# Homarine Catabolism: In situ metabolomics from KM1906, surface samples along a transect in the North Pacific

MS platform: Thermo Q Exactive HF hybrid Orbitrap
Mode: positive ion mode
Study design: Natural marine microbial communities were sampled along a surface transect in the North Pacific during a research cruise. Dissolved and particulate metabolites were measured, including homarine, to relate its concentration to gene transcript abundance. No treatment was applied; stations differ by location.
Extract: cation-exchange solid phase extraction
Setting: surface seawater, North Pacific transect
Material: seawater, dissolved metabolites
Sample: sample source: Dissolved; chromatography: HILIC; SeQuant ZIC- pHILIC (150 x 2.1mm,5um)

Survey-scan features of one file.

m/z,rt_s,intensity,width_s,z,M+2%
358.878,639,1.9e4,66,-,-
322.868,639,1.7e4,61,-,-
223.038,640,3.0e4,18,-,-
402.885,640,2.0e4,51,-,-
250.129,640,2.0e4,22,-,-
141.066,640,1.8e4,18,-,-
128.107,640,1.7e4,57,-,-
218.045,640,1.6e4,14,-,-
164.030,641,3.7e4,18,-,-
353.906,641,2.4e4,58,-,-
169.123,641,2.3e4,58,-,-
380.859,641,2.0e4,39,-,-
318.897,641,1.6e4,15,-,-
126.067,641,1.5e4,88,-,-
102.056,642,2.4e4,30,-,-
479.865,642,1.6e4,8,-,-
347.146,642,2.2e4,16,-,-
75.094,642,2.2e4,212,-,-
301.885,642,1.6e4,18,-,-
438.830,643,2.3e4,44,-,-
252.145,644,7.2e4,17,-,-
374.854,644,1.6e4,16,-,-
258.917,644,1.6e4,30,-,-
120.056,645,3.8e4,9,-,-
85.052,645,3.4e4,15,-,-
375.888,645,2.3e4,40,-,-
314.887,645,2.0e4,24,-,-
316.955,645,1.9e4,32,-,-
70.041,645,1.7e4,13,-,-
198.149,645,1.6e4,22,-,-
72.045,645,1.5e4,7,-,-
159.023,646,2.1e4,12,-,-
261.144,646,1.7e4,5,-,-
294.878,646,1.5e4,31,-,-
96.056,647,4.5e4,16,-,-
107.061,647,1.9e4,10,-,-
230.065,647,1.7e4,7,-,-
124.100,647,1.6e4,10,-,-
262.901,647,1.6e4,11,-,-
188.948,647,1.6e4,56,-,-
153.091,647,1.6e4,5,-,-
106.066,647,1.6e4,27,-,-
360.324,647,1.5e4,16,-,-
97.052,648,2.2e4,19,-,-
165.068,648,1.8e4,19,-,-
314.147,648,1.7e4,15,-,-
113.046,648,1.6e4,17,-,-
189.087,649,2.4e4,10,-,-
227.343,649,1.6e4,45,-,-
552.872,650,2.1e4,56,-,-
108.045,650,1.8e4,23,-,-
69.046,651,3.0e4,15,-,-
84.045,651,1.7e4,12,-,-
277.099,651,1.6e4,23,-,-
343.155,651,1.5e4,12,-,-
124.041,652,2.6e4,39,-,-
381.298,652,1.7e4,41,-,-
201.087,652,1.6e4,18,-,-
369.136,653,1.7e4,53,-,-
106.053,653,1.6e4,36,-,-
397.916,653,1.5e4,38,-,-
413.052,654,1.7e4,21,-,-
174.113,654,1.5e4,25,-,-
212.165,654,1.5e4,28,-,-
447.348,655,1.7e4,28,-,-
158.081,655,1.6e4,62,-,-
131.082,655,1.6e4,14,-,-
178.059,656,3.2e4,16,-,-
124.044,656,2.0e4,30,-,-
197.056,656,1.8e4,9,-,-
334.090,656,1.7e4,62,-,-
282.995,657,2.6e4,19,-,-
278.012,657,2.5e4,16,-,-
177.030,658,7.0e4,19,-,-
84.058,658,2.8e4,37,-,-
243.109,658,2.7e4,19,-,-
189.985,658,1.9e4,17,-,-
134.019,658,1.8e4,18,-,-
95.079,658,1.6e4,6,-,-
245.114,659,6.8e4,16,-,-
213.074,659,4.1e4,20,-,-
134.101,659,3.1e4,15,-,-
132.043,659,3.0e4,16,-,-
77.039,659,2.7e4,35,-,-
94.042,659,2.2e4,20,-,-
402.885,659,2.1e4,11,-,-
236.985,659,1.9e4,11,-,-
92.071,659,1.9e4,53,-,-
314.147,659,1.7e4,11,-,-
261.144,659,1.5e4,17,-,-
179.056,660,7.5e4,18,-,-
212.040,660,4.9e4,19,-,-
276.978,660,3.1e4,20,-,-
215.038,660,3.0e4,20,-,-
332.985,660,2.8e4,17,-,-
171.074,660,2.8e4,12,-,-
201.038,660,2.2e4,14,-,-
369.959,660,1.8e4,16,-,-
211.006,660,1.7e4,12,-,-
112.095,660,1.6e4,24,-,-
214.004,661,6.3e4,20,-,-
343.055,661,4.6e4,16,-,-
197.097,661,2.9e4,11,-,-
171.051,661,2.8e4,16,-,-
195.029,661,2.8e4,20,-,-
254.101,661,2.2e4,19,-,-
196.062,661,2.0e4,23,-,-
129.041,661,1.9e4,18,-,-
356.990,661,1.8e4,38,-,-
148.035,661,1.6e4,18,-,-
155.118,661,1.5e4,7,-,-
218.045,662,3.7e4,16,-,-
216.097,662,3.3e4,7,-,-
133.074,662,3.2e4,12,-,-
222.114,662,2.2e4,8,-,-
159.158,662,1.7e4,18,-,-
106.053,662,1.6e4,11,-,-
84.081,662,1.6e4,25,-,-
279.976,663,3.5e4,17,-,-
243.002,663,3.3e4,16,-,-
91.051,663,2.3e4,140,-,-
107.086,663,2.0e4,54,-,-
174.994,663,1.9e4,21,-,-
277.099,663,1.8e4,17,-,-
73.085,663,1.7e4,25,-,-
229.200,663,1.7e4,19,-,-
360.181,663,1.5e4,19,-,-
250.047,664,2.7e4,12,-,-
225.087,664,2.6e4,16,-,-
325.033,664,1.8e4,13,-,-
154.025,664,1.7e4,16,-,-
288.060,665,2.8e4,13,-,-
147.074,665,2.3e4,10,-,-
467.120,665,1.8e4,173,-,-
249.013,666,2.6e4,17,-,-
193.095,666,2.0e4,85,-,-
97.065,666,1.6e4,20,-,-
291.069,668,1.7e4,31,-,-
94.046,668,1.5e4,6,-,-
151.062,670,6.0e4,17,-,-
129.066,670,3.5e4,16,-,-
153.077,670,1.6e4,44,-,-
422.870,671,2.1e4,23,-,-
143.040,671,1.9e4,29,-,-
301.885,671,1.5e4,24,-,-
147.077,672,5.9e4,5,-,-
353.906,673,2.9e4,70,-,-
116.053,673,1.9e4,51,-,-
318.028,673,1.5e4,21,-,-
186.953,674,4.2e4,268,-,-
101.116,674,3.3e4,29,-,-
160.023,674,2.2e4,52,-,-
438.830,675,1.9e4,77,-,-
210.998,676,4.6e4,15,-,-
274.911,676,2.9e4,25,-,-
274.894,677,3.8e4,23,-,-
314.887,677,2.1e4,30,-,-
259.951,677,1.8e4,21,-,-
482.838,677,1.6e4,12,-,-
302.882,677,1.5e4,23,-,-
82.015,677,1.5e4,33,-,-
300.885,678,7.9e4,162,-,-
303.119,678,5.0e4,13,-,-
198.950,678,2.5e4,79,-,-
83.086,678,2.2e4,29,-,-
374.854,678,1.9e4,19,-,-
360.852,678,1.8e4,21,-,-
152.128,678,1.6e4,14,-,-
210.052,678,1.5e4,12,-,-
280.900,679,3.0e4,26,-,-
402.885,679,1.8e4,25,-,-
141.984,679,1.7e4,9,-,-
130.958,679,1.5e4,9,-,-
294.973,680,3.5e4,76,-,-
164.971,680,2.0e4,31,-,-
318.939,680,1.6e4,12,-,-
304.900,680,1.5e4,21,-,-
194.045,681,6.0e4,15,-,-
378.863,681,4.9e4,27,-,-
416.848,681,2.5e4,30,-,-
258.917,681,1.7e4,30,-,-
188.948,681,1.7e4,23,-,-
380.859,682,2.2e4,27,-,-
357.881,682,2.2e4,27,-,-
238.986,682,1.8e4,55,-,-
202.181,682,1.7e4,26,-,-
334.090,682,1.5e4,18,-,-
282.119,683,2.5e4,15,-,-
358.877,683,2.0e4,34,-,-
256.059,683,1.9e4,25,-,-
146.093,684,5.7e4,18,-,-
222.950,684,1.7e4,83,-,-
139.027,685,5.8e4,57,-,-
161.009,685,3.0e4,45,-,-
322.868,685,2.3e4,24,-,-
191.041,685,1.8e4,19,-,-
360.324,685,1.5e4,9,-,-
84.045,685,4.5e4,19,-,-
278.995,686,2.7e4,70,-,-
318.897,686,1.8e4,28,-,-
189.087,687,2.1e4,19,-,-
122.072,687,1.5e4,15,-,-
169.059,688,4.3e4,16,-,-
204.087,688,2.2e4,16,-,-
133.061,689,5.9e4,17,-,-
206.103,689,5.5e4,23,-,-
357.099,689,1.7e4,34,-,-
256.166,689,1.6e4,14,-,-
145.097,690,1.6e4,18,-,-
155.043,691,6.6e4,14,-,-
333.130,692,4.3e4,14,-,-
177.025,692,2.0e4,24,-,-
476.000,692,2.0e4,16,-,-
191.111,692,1.7e4,7,-,-
134.064,693,1.8e4,63,-,-
103.051,694,4.3e4,12,-,-
509.011,694,3.7e4,14,1,-
159.158,694,1.8e4,7,-,-
161.093,694,1.6e4,23,-,-
156.991,695,4.1e4,116,-,-
634.967,695,2.4e4,18,-,-
430.996,696,5.7e4,17,-,-
705.105,696,4.3e4,11,-,-
60.058,696,4.2e4,53,-,-
374.041,696,3.8e4,13,-,-
530.993,696,3.4e4,16,-,-
496.980,696,2.8e4,15,-,-
771.050,696,2.4e4,9,-,-
162.985,696,2.3e4,108,-,-
167.107,696,1.7e4,50,-,-
656.949,696,1.7e4,11,-,-
284.295,696,1.7e4,43,-,-
437.000,696,1.6e4,7,-,-
727.087,697,4.2e4,11,-,-
415.018,697,3.8e4,15,-,-
564.985,697,3.0e4,12,-,-
556.990,697,2.4e4,18,-,-
458.995,697,2.0e4,9,-,-
227.347,697,2.0e4,58,-,-
765.071,697,1.7e4,9,-,-
151.097,697,1.6e4,44,-,-
268.250,698,3.8e4,53,-,-
749.068,698,3.1e4,12,-,-
391.012,698,2.9e4,13,-,-
570.986,698,2.5e4,13,-,-
412.994,698,2.2e4,14,-,-
473.057,698,2.2e4,14,-,-
648.963,698,1.9e4,13,-,-
179.064,698,1.7e4,5,-,-
173.081,698,1.6e4,9,-,-
86.036,698,1.6e4,20,-,-
360.151,699,4.1e4,23,-,-
416.052,699,3.6e4,13,-,-
417.052,699,2.5e4,14,-,-
340.036,699,2.0e4,9,-,-
192.087,699,1.9e4,26,-,-
153.091,699,1.6e4,50,-,-
318.896,699,1.5e4,9,-,-
117.066,700,4.2e4,18,-,-
134.019,700,1.5e4,8,-,-
239.128,700,1.5e4,35,-,-
72.045,701,3.5e4,16,-,-
140.082,701,2.1e4,94,-,-
356.280,701,1.6e4,9,-,-
256.166,701,1.6e4,9,-,-
309.109,703,2.1e4,11,-,-
360.181,704,1.6e4,10,-,-
102.034,706,1.6e4,7,-,-
475.894,708,1.6e4,22,-,-
202.144,708,1.5e4,16,-,-
252.145,709,1.6e4,8,-,-
195.122,710,1.7e4,12,-,-
177.994,711,1.7e4,14,-,-
225.968,711,1.7e4,11,-,-
172.097,711,1.7e4,55,-,-
265.961,712,1.7e4,12,-,-
120.004,713,5.9e4,17,-,-
196.040,713,2.3e4,16,-,-
259.943,713,1.9e4,19,-,-
318.897,713,1.8e4,39,-,-
255.979,713,1.5e4,8,-,-
140.021,714,2.9e4,179,-,-
195.006,714,2.3e4,16,-,-
315.951,714,2.1e4,12,-,-
133.134,714,1.6e4,32,-,-
89.108,715,8.3e4,147,-,-
118.062,715,5.4e4,11,-,-
159.996,715,3.1e4,15,-,-
151.112,715,1.6e4,117,-,-
201.033,716,2.4e4,14,-,-
180.062,716,1.8e4,17,-,-
360.181,716,1.6e4,26,-,-
259.033,717,2.0e4,20,-,-
106.972,718,2.5e4,84,-,-
165.068,718,2.3e4,64,-,-
164.982,718,1.7e4,14,-,-
456.884,718,1.5e4,16,-,-
382.878,719,3.6e4,132,-,-
235.081,719,2.2e4,17,-,-
86.097,719,1.7e4,13,-,-
159.158,719,1.6e4,22,-,-
124.042,720,3.3e4,59,-,-
304.900,720,1.8e4,40,-,-
127.087,721,1.6e4,7,-,-
420.333,722,1.9e4,144,-,-
322.868,722,1.8e4,48,-,-
478.866,723,4.4e4,42,-,-
214.007,724,4.0e4,13,-,-
220.926,724,1.7e4,39,-,-
184.920,724,1.6e4,27,-,-
319.971,724,1.5e4,6,-,-
130.050,725,8.2e4,13,-,-
180.049,725,3.4e4,15,-,-
402.885,725,2.3e4,53,-,-
159.066,725,1.7e4,7,-,-
252.046,725,1.5e4,47,-,-
279.903,726,3.6e4,71,-,-
202.934,726,2.4e4,77,-,-
301.885,726,1.9e4,25,-,-
158.068,726,1.7e4,18,-,-
99.075,726,1.6e4,9,-,-
163.033,726,1.5e4,38,-,-
236.909,726,1.5e4,14,-,-
192.025,727,8.0e4,12,-,-
240.919,727,6.6e4,83,-,-
105.043,727,5.4e4,94,-,-
84.045,727,5.3e4,13,-,-
315.921,727,4.7e4,45,-,-
299.943,727,3.5e4,24,-,-
300.977,727,2.9e4,72,-,-
166.065,727,2.8e4,87,-,-
102.056,727,2.7e4,17,-,-
316.955,727,2.5e4,52,-,-
253.999,727,2.2e4,16,-,-
333.056,727,2.2e4,10,-,-
179.011,727,2.2e4,50,-,-
375.938,727,1.9e4,32,-,-
294.878,727,1.8e4,44,-,-
106.053,727,1.5e4,24,-,-
136.950,728,4.6e4,83,-,-
220.067,728,2.2e4,13,-,-
304.937,728,1.9e4,45,-,-
285.120,728,1.6e4,15,-,-
77.039,729,2.2e4,14,-,-
358.877,729,2.2e4,50,-,-
473.114,729,1.6e4,9,-,-
153.077,729,1.6e4,38,-,-
259.951,729,1.5e4,22,-,-
338.870,731,3.3e4,36,-,-
296.919,731,2.8e4,26,-,-
113.071,731,2.7e4,22,-,-
334.090,731,1.8e4,48,-,-
275.928,732,4.6e4,75,-,-
96.056,732,2.4e4,13,-,-
258.917,732,1.8e4,50,-,-
356.990,732,1.6e4,46,-,-
162.053,732,1.6e4,8,-,-
186.944,733,4.6e4,44,-,-
129.957,733,2.2e4,76,-,-
171.960,733,2.0e4,86,-,-
333.056,733,1.8e4,9,-,-
479.864,733,1.7e4,46,-,-
302.882,733,1.6e4,24,-,-
204.931,733,1.5e4,21,-,-
401.888,734,3.5e4,48,-,-
397.916,734,2.2e4,20,-,-
206.103,734,1.8e4,20,-,-
122.007,735,6.5e4,89,-,-
375.888,735,2.8e4,23,-,-
298.909,735,2.7e4,42,-,-
360.853,735,1.9e4,39,-,-
212.936,735,1.8e4,39,-,-
321.914,735,1.8e4,25,-,-
374.855,735,1.7e4,25,-,-
212.165,735,1.6e4,20,-,-
457.880,735,1.5e4,36,-,-
151.097,735,1.5e4,19,-,-
250.892,735,1.5e4,19,-,-
552.872,735,1.9e4,48,-,-
142.948,735,1.5e4,31,-,-
134.045,736,7.2e4,14,-,-
178.009,736,5.3e4,11,-,-
268.894,736,4.9e4,43,-,-
199.991,736,2.4e4,14,-,-
422.870,736,2.4e4,49,-,-
183.975,736,1.8e4,21,-,-
256.166,736,1.7e4,38,-,-
85.077,737,4.5e4,4,-,-
148.935,737,1.6e4,16,-,-
216.097,738,3.1e4,7,-,-
235.081,738,1.5e4,5,-,-
142.038,742,1.8e4,14,-,-
629.094,743,3.6e4,13,-,-
181.123,743,1.8e4,110,-,-
124.044,743,1.5e4,30,-,-
353.936,744,2.1e4,20,-,-
505.093,744,2.1e4,15,-,-
567.093,744,2.1e4,11,-,-
109.077,744,1.6e4,23,-,-
433.104,745,7.7e4,16,-,-
